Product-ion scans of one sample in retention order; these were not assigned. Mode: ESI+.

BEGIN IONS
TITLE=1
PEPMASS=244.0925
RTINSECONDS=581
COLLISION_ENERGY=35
112.1466 100
202.0125 2
END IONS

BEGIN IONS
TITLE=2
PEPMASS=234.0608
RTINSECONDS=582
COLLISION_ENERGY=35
216.1027 100
193.1013 25
189.9700 18
206.0391 15
187.9505 11
215.1451 7
171.9256 7
217.1611 6
219.2163 3
156.9923 2
129.9808 2
73.0182 2
99.0676 2
133.1013 2
201.1734 2
121.9680 2
120.0908 2
173.1060 2
182.9880 2
136.1457 1
159.9146 1
134.0482 1
218.1563 1
101.0428 1
116.9740 1
END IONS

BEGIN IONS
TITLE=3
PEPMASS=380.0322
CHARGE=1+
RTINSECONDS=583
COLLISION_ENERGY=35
311.9585 100
END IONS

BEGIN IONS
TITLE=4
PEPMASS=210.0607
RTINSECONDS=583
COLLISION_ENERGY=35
192.9641 100
175.0049 6
END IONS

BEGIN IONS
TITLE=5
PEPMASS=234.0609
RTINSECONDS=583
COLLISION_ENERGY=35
216.0688 100
189.9619 25
193.1274 24
217.0325 16
224.8733 12
172.1975 9
174.1103 7
206.2618 7
160.1080 4
203.9219 3
198.0902 3
105.1322 2
178.1899 2
187.1067 2
151.1295 2
162.9122 2
143.9773 1
196.0887 1
148.0904 1
166.1631 1
161.1807 1
END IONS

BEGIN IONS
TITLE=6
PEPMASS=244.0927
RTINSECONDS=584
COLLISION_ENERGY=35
112.0721 100
202.0300 7
203.0562 1
END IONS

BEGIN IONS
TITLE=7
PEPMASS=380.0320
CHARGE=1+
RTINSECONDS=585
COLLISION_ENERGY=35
311.9583 100
END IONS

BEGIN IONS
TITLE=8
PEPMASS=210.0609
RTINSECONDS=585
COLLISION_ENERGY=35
192.8858 100
175.0822 6
END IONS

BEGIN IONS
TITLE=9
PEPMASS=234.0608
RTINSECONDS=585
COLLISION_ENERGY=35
216.1778 100
189.9782 12
198.0750 9
216.9583 7
206.0435 5
193.1548 5
215.0504 4
199.0709 3
128.0533 3
210.1268 2
177.0386 2
210.8668 1
161.1605 1
121.0798 1
84.1183 1
167.1790 1
END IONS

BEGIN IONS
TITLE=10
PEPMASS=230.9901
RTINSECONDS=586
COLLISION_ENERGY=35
213.1514 100
187.1779 92
222.1381 42
203.0777 38
213.9843 37
143.1763 33
161.0594 27
188.9640 26
185.1172 21
199.1568 21
155.2041 21
201.1259 20
215.0750 19
171.1287 19
190.0060 16
182.9066 15
212.2331 14
129.0609 12
147.1023 12
156.9983 11
217.1297 11
175.1451 9
169.0950 8
130.0676 7
142.1845 6
149.1588 6
188.0529 5
124.9993 4
207.7700 2
END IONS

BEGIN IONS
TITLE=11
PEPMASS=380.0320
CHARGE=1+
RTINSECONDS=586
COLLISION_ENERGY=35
311.9052 100
END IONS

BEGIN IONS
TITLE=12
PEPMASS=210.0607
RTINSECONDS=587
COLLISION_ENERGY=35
192.9668 100
174.9805 6
END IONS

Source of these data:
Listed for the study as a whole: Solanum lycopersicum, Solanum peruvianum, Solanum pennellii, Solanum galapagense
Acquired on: LTQ-FT (Thermo Fisher Scientific)
Sample: organism: Solanum peruvianum; cultivar: LA3858; tissue: fruit
Project: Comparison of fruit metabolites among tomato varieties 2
